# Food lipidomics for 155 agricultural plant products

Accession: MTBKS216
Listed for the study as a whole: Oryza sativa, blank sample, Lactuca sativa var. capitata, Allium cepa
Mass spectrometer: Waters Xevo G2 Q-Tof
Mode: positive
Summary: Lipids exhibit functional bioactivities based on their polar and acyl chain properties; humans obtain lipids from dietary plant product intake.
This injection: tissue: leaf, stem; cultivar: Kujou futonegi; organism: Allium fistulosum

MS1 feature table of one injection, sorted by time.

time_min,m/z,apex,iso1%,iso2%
6.71,691.506,3.8e2,-,-
6.71,716.528,3.0e2,-,-
6.71,856.689,2.6e2,-,-
6.72,1445.955,3.5e2,-,-
6.72,536.439,3.5e2,-,-
6.72,622.609,3.3e2,52,-
6.72,873.691,2.9e2,-,-
6.72,714.510,7.7e2,-,-
6.72,553.423,6.5e2,-,-
6.72,573.491,5.5e2,-,-
6.72,581.468,4.4e2,-,-
6.74,149.928,1.1e3,-,-
6.74,170.132,8.8e2,-,-
6.74,558.513,7.8e2,-,-
6.74,692.517,3.7e2,-,-
6.74,712.495,3.2e2,-,-
6.75,749.622,1.3e3,71,28
6.75,558.538,5.0e2,-,-
6.75,1200.909,4.4e2,-,-
6.75,1201.895,3.7e2,-,-
6.77,708.637,1.1e3,-,-
6.77,892.534,1.0e3,-,-
6.77,845.737,5.2e2,-,-
6.77,760.564,4.0e2,-,-
6.77,780.567,3.4e2,-,-
6.77,858.703,2.7e2,-,-
6.78,682.645,6.6e2,-,-
6.78,575.503,5.0e2,-,-
6.78,167.035,4.8e2,-,-
6.78,874.757,3.7e2,-,-
6.80,807.533,1.4e3,-,-
6.80,698.660,1.2e3,-,-
6.80,614.551,8.4e2,-,-
6.80,1463.991,5.5e2,-,-
6.80,429.374,4.7e2,-,-
6.80,279.161,4.6e2,-,-
6.80,1447.997,4.0e2,-,-
6.80,730.663,4.0e2,-,-
6.80,922.019,3.2e2,-,-
6.80,898.732,3.0e2,-,-
6.83,808.551,1.2e3,-,-
6.83,698.643,1.1e3,-,-
6.83,436.491,7.4e2,-,-
6.83,792.555,6.8e2,-,-
6.83,894.558,5.2e2,-,-
6.83,689.491,2.7e2,-,-
6.85,1035.831,1.0e3,-,-
6.85,759.587,5.0e2,-,-
6.85,1034.850,4.2e2,-,-
6.87,1034.813,1.4e3,-,-
6.87,465.477,1.1e3,-,-
6.87,690.505,7.3e2,62,-
6.87,1468.028,6.9e2,-,-
6.87,392.285,5.9e2,-,-
6.87,907.486,5.6e2,-,-
6.87,784.572,5.6e2,-,-
6.87,786.600,4.7e2,-,-
6.87,872.724,4.1e2,-,-
6.87,910.721,3.1e2,-,-
6.87,574.482,3.0e2,-,-
6.88,586.554,1.5e3,34,-
6.88,486.763,1.2e3,69,-
6.88,688.485,6.8e2,-,-
6.88,1447.964,5.7e2,-,-
6.88,886.627,5.4e2,-,-
6.88,874.740,4.3e2,-,-
6.88,167.037,4.2e2,-,-
6.88,907.510,3.4e2,-,-
6.90,972.519,1.3e3,47,-
6.90,486.260,9.0e2,-,-
6.90,812.658,5.6e2,-,-
6.90,722.703,4.4e2,-,-
6.90,784.604,3.7e2,-,-
6.90,865.534,3.0e2,-,-
6.90,870.658,2.8e2,-,-
6.91,760.575,5.1e2,-,-
6.91,895.540,4.0e2,-,-
6.91,871.662,3.9e2,-,-
6.91,856.534,3.1e2,-,-
6.91,486.281,2.8e2,-,-
6.92,766.637,9.9e2,-,-
6.92,812.641,6.1e2,-,-
6.92,716.517,5.6e2,-,-
6.92,188.954,5.1e2,-,-
6.92,628.555,3.6e2,-,-
6.93,783.541,5.3e2,-,-
6.93,1034.834,4.6e2,-,-
6.93,1052.892,4.3e2,-,-
6.93,1449.983,2.7e2,-,-
6.94,586.570,8.4e2,-,-
6.94,188.961,7.2e2,-,-
6.94,536.429,7.0e2,-,-
6.94,898.717,6.1e2,-,-
6.94,1061.839,5.0e2,-,-
6.94,1470.955,3.2e2,-,-
6.94,768.660,3.1e2,-,-
6.94,1051.872,3.0e2,-,-
6.94,959.835,2.9e2,-,-
6.94,781.558,4.2e2,-,-
6.94,207.164,3.7e2,-,-
6.94,860.659,2.6e2,76,-
6.94,893.523,1.3e3,-,-
6.94,892.516,6.2e2,-,-
6.94,899.742,3.4e2,-,-
6.95,690.515,8.4e2,-,-
6.95,553.441,7.3e2,47,-
6.95,199.169,5.2e2,-,-
6.95,649.601,2.7e2,-,-
6.95,747.605,1.1e3,-,-
6.95,338.338,6.3e2,-,-
6.95,712.486,5.0e2,-,-
6.95,784.592,4.3e2,-,-
6.95,614.600,3.4e2,-,-
6.96,782.565,1.1e3,-,-
6.96,783.563,9.5e2,-,-
6.96,898.732,7.5e2,-,-
6.96,1013.856,2.7e2,-,-
6.96,784.553,8.1e2,-,-
6.96,618.571,7.9e2,-,-
6.96,847.306,4.1e2,-,-
6.96,129.101,3.9e2,-,-
6.96,698.470,3.0e2,-,-
6.97,758.578,1.4e3,39,-
6.97,149.932,9.4e2,-,-
6.97,846.283,7.5e2,-,-
6.97,190.959,7.4e2,-,-
6.97,468.517,6.8e2,-,-
6.97,787.595,4.2e2,-,-
6.97,959.817,3.5e2,-,-
6.97,766.591,3.1e2,-,-
6.97,581.480,3.1e2,-,-
6.97,241.202,2.6e2,-,-
6.97,1012.863,6.6e2,-,-
6.97,714.650,5.6e2,-,-
6.97,848.310,3.6e2,-,-
6.97,1463.956,3.2e2,-,-
6.98,1466.002,1.5e3,-,-
6.98,714.660,7.3e2,70,-
6.98,885.716,5.3e2,60,-
6.99,217.196,7.5e2,-,-
6.99,1448.953,6.9e2,-,-
6.99,580.463,6.0e2,56,-
6.99,847.280,5.0e2,-,-
6.99,259.243,4.8e2,-,-
6.99,715.497,4.1e2,-,-
6.99,780.558,3.6e2,-,-
6.99,884.738,3.5e2,-,-
6.99,121.103,3.4e2,-,-
6.99,732.679,2.9e2,-,-
6.99,713.673,2.9e2,-,-
7.00,873.563,1.1e3,-,-
7.00,727.621,6.6e2,-,-
7.00,189.165,5.4e2,-,-
7.00,643.562,4.8e2,-,-
7.00,171.151,4.2e2,-,-
7.00,387.398,3.4e2,-,-
7.00,231.215,2.6e2,-,-
7.01,744.522,1.5e3,-,-
7.01,191.180,1.1e3,-,-
7.01,285.259,4.3e2,-,-
7.01,900.752,4.1e2,-,-
7.02,792.596,1.5e3,44,-
7.02,750.621,6.7e2,-,-
7.02,257.226,5.8e2,-,-
7.02,731.688,5.3e2,-,-
7.02,149.135,5.1e2,-,-
7.02,908.532,4.5e2,-,-
7.02,732.702,4.2e2,-,-
7.02,750.712,3.9e2,-,-
7.02,483.494,2.8e2,-,-
7.02,896.539,2.6e2,-,-
7.03,856.510,1.0e3,-,-
7.03,468.509,4.9e2,-,-
7.03,690.487,4.7e2,-,-
7.03,784.540,4.3e2,-,-
7.03,892.535,3.9e2,-,-
7.03,177.167,3.7e2,-,-
7.03,599.497,3.4e2,-,-
7.04,1464.994,1.4e3,-,-
7.04,884.709,1.1e3,-,-
7.04,575.497,5.0e2,-,-
7.04,1447.946,4.7e2,-,-
7.04,716.503,4.3e2,-,-
7.04,734.706,4.1e2,-,-
7.04,1462.983,3.9e2,-,-
7.04,111.093,3.2e2,-,-
7.05,855.521,1.5e3,-,-
7.05,1465.942,7.5e2,-,-
7.05,147.936,7.3e2,-,-
7.05,688.499,6.1e2,-,-
7.05,716.524,5.5e2,-,-
7.05,733.709,5.1e2,-,-
7.05,712.667,4.0e2,-,-
7.05,874.581,3.4e2,-,-
7.05,553.455,2.7e2,-,-
7.06,690.506,1.0e3,57,-
7.06,784.586,5.7e2,-,-
7.06,129.105,3.2e2,-,-
7.06,909.527,3.1e2,-,-
7.06,957.795,2.8e2,-,-
7.06,271.241,2.8e2,-,-
7.06,886.753,2.8e2,-,-
7.08,149.932,9.1e2,-,-
7.08,928.742,3.3e2,-,-
7.08,856.679,2.7e2,-,-
7.10,901.520,1.5e3,-,-
7.10,1010.843,1.3e3,77,-
7.10,1449.995,1.3e3,89,-
7.10,797.634,7.6e2,-,-
7.10,912.767,6.9e2,-,-
7.10,149.023,6.5e2,-,-
7.10,889.736,6.3e2,-,-
7.10,712.490,4.6e2,-,-
7.10,1472.981,4.6e2,-,-
7.10,868.755,3.2e2,-,-
7.11,191.107,1.5e3,-,-
7.11,698.582,1.1e3,-,-
7.11,688.489,1.1e3,29,-
7.11,151.073,1.1e3,-,-
7.11,205.193,8.8e2,-,-
7.11,397.309,8.5e2,-,-
7.11,809.687,6.4e2,-,-
7.11,533.426,4.5e2,-,-
7.11,1463.981,3.5e2,-,-
7.11,149.130,3.5e2,-,-
7.11,423.326,3.4e2,-,-
7.11,869.726,3.4e2,-,-
7.11,355.337,3.3e2,-,-
7.11,273.255,3.2e2,-,-
7.11,772.672,2.9e2,-,-
7.11,856.742,2.7e2,-,-
7.14,714.506,1.0e3,57,-
7.14,1036.823,8.5e2,-,-
7.14,780.548,7.2e2,-,-
7.14,808.672,7.0e2,-,-
7.14,1448.976,3.5e2,-,-
7.16,895.685,1.1e3,53,-
7.16,118.087,5.4e2,-,-
7.16,911.669,5.4e2,-,-
7.18,759.586,5.3e2,-,-
7.18,1021.826,4.4e2,-,-
7.18,1451.991,4.1e2,-,-
7.19,188.958,6.6e2,-,-
7.19,537.441,6.5e2,-,-
7.19,1473.948,4.1e2,-,-
7.19,1064.857,3.9e2,-,-
7.20,852.706,8.6e2,-,-
7.21,872.771,7.0e2,-,-
7.21,885.749,5.9e2,-,-
7.21,543.499,5.7e2,-,-
7.21,652.646,5.3e2,-,-
7.21,924.770,5.1e2,-,-
7.21,534.426,4.6e2,-,-
7.21,758.595,4.3e2,-,-
7.21,873.749,3.4e2,-,-
7.21,780.570,3.3e2,-,-
7.22,149.931,8.0e2,-,-
7.22,892.532,4.1e2,-,-
7.22,885.543,3.6e2,-,-
7.22,339.346,3.6e2,-,-
7.22,760.578,3.3e2,-,-
7.23,880.739,6.4e2,-,-
7.23,1471.994,4.3e2,-,-
7.23,1062.848,3.7e2,-,-
7.23,907.515,3.4e2,-,-
7.23,688.506,3.2e2,-,-
7.23,575.514,3.2e2,-,-
7.24,873.567,1.1e3,-,-
7.24,894.534,6.9e2,-,-
7.24,893.518,6.3e2,-,-
7.24,698.655,5.7e2,38,-
7.24,921.741,5.2e2,-,-
7.24,879.726,4.1e2,-,-
7.24,967.841,3.4e2,-,-
7.24,607.602,3.1e2,-,-
7.24,714.656,2.8e2,-,-
7.25,914.775,1.4e3,38,-
7.25,972.609,1.3e3,-,-
7.25,806.741,5.1e2,-,-
7.25,923.771,4.6e2,-,-
7.25,429.377,4.2e2,-,-
7.25,653.403,4.0e2,-,-
7.25,758.703,3.3e2,-,-
7.25,747.606,2.9e2,-,-
7.25,561.502,2.7e2,-,-
7.26,841.712,1.6e3,30,-
7.26,862.617,9.0e2,-,-
7.26,543.489,7.1e2,-,-
7.26,908.515,6.0e2,-,-
7.26,129.106,5.8e2,-,-
7.26,975.643,4.3e2,-,-
7.26,279.162,3.1e2,-,-
7.26,784.606,2.9e2,-,-
7.26,241.201,2.8e2,-,-
7.26,888.794,2.7e2,-,-
7.26,1036.845,2.7e2,-,-
7.27,745.998,4.7e2,-,-
7.27,874.570,3.1e2,-,-
7.28,586.557,1.3e3,-,-
7.28,1024.304,1.2e3,92,-
7.28,624.629,7.4e2,-,-
7.28,915.799,6.6e2,52,-
7.28,987.258,5.1e2,-,-
7.28,1470.055,4.4e2,-,-
7.28,199.171,3.0e2,-,-
7.29,863.629,7.7e2,-,-
7.29,1091.875,6.3e2,-,-
7.29,1090.912,4.2e2,-,-
7.29,890.793,3.6e2,-,-
7.29,1090.887,8.5e2,-,-
7.29,868.734,6.6e2,-,-
7.29,688.484,4.5e2,-,-
7.29,783.577,3.9e2,-,-
7.30,1090.868,5.1e2,-,-
7.30,760.582,4.2e2,-,-
7.30,890.043,3.9e2,-,-
7.30,167.034,3.5e2,-,-
7.30,967.824,3.3e2,-,-
7.31,1107.902,4.7e2,-,-
7.31,857.528,3.1e2,-,-
7.33,680.689,6.6e2,-,-
7.33,986.287,5.4e2,-,-
7.33,690.528,4.0e2,-,-
7.33,392.286,3.0e2,-,-
7.33,757.543,2.7e2,-,-
7.33,534.413,7.2e2,-,-
7.33,616.548,5.5e2,-,-
7.33,892.539,3.4e2,-,-
7.33,716.513,3.3e2,-,-
7.33,464.516,2.9e2,-,-
7.34,149.025,8.0e2,-,-
7.34,171.153,4.2e2,-,-
7.34,1013.859,3.5e2,-,-
7.34,1469.007,9.9e2,-,-
7.34,907.515,4.4e2,-,-
7.34,599.501,3.8e2,-,-
7.34,681.684,3.1e2,-,-
7.35,1091.875,6.7e2,-,-
7.35,715.508,6.6e2,-,-
7.35,705.639,3.4e2,-,-
7.35,657.595,3.4e2,-,-
7.35,129.102,3.2e2,-,-
7.36,794.719,9.2e2,-,-
7.36,149.933,8.6e2,-,-
7.36,1469.958,4.0e2,-,-
7.36,1038.895,2.9e2,-,-
7.36,638.654,2.9e2,-,-
7.37,902.781,6.7e2,60,-
7.37,887.575,3.9e2,-,-
7.37,734.642,3.4e2,-,-
7.37,908.509,3.1e2,-,-
7.37,1040.871,2.7e2,-,-
7.37,735.648,2.6e2,-,-
7.39,614.587,4.5e2,-,-
7.39,893.486,3.7e2,-,-
7.39,691.508,3.6e2,-,-
7.40,1467.006,1.6e3,-,-
7.40,758.567,1.4e3,-,-
7.40,784.570,6.5e2,-,-
7.40,740.684,5.8e2,-,-
7.40,907.736,4.5e2,-,-
7.40,922.310,3.7e2,-,-
7.40,894.573,3.4e2,-,-
7.40,1447.973,3.1e2,-,-
7.40,937.800,2.7e2,-,-
7.41,1008.822,1.3e3,-,-
7.41,966.821,8.2e2,85,-
7.41,920.763,8.2e2,-,-
7.41,962.787,7.1e2,79,-
7.41,906.752,6.1e2,-,-
7.41,534.436,5.0e2,-,-
7.41,1450.986,4.9e2,-,-
7.41,921.777,4.0e2,-,-
7.41,1022.836,3.9e2,-,-
7.41,1464.957,3.5e2,-,-
7.41,875.712,3.4e2,-,-
7.41,712.483,3.2e2,-,-
7.41,392.291,3.0e2,-,-
7.41,1025.820,2.8e2,72,-
7.43,875.607,1.2e3,-,-
7.43,783.574,6.7e2,-,-
7.43,575.497,6.2e2,-,-
7.43,1024.833,4.9e2,-,-
7.43,786.590,3.9e2,-,-
7.43,1453.009,2.7e2,-,-
7.45,582.450,9.8e2,-,-
7.45,391.335,7.9e2,-,-
7.45,867.703,6.8e2,-,-
7.45,1469.981,5.7e2,-,-
7.45,1038.861,5.0e2,66,-
7.45,540.438,3.9e2,-,-
7.45,1010.889,2.9e2,-,-
7.45,768.654,2.8e2,-,-
7.46,391.286,1.0e3,-,-
7.46,534.425,7.9e2,-,-
7.46,1182.762,4.6e2,-,-
7.46,643.344,4.4e2,-,-
7.46,1011.881,4.3e2,-,-
7.46,639.645,2.7e2,-,-
7.48,893.532,9.9e2,-,-
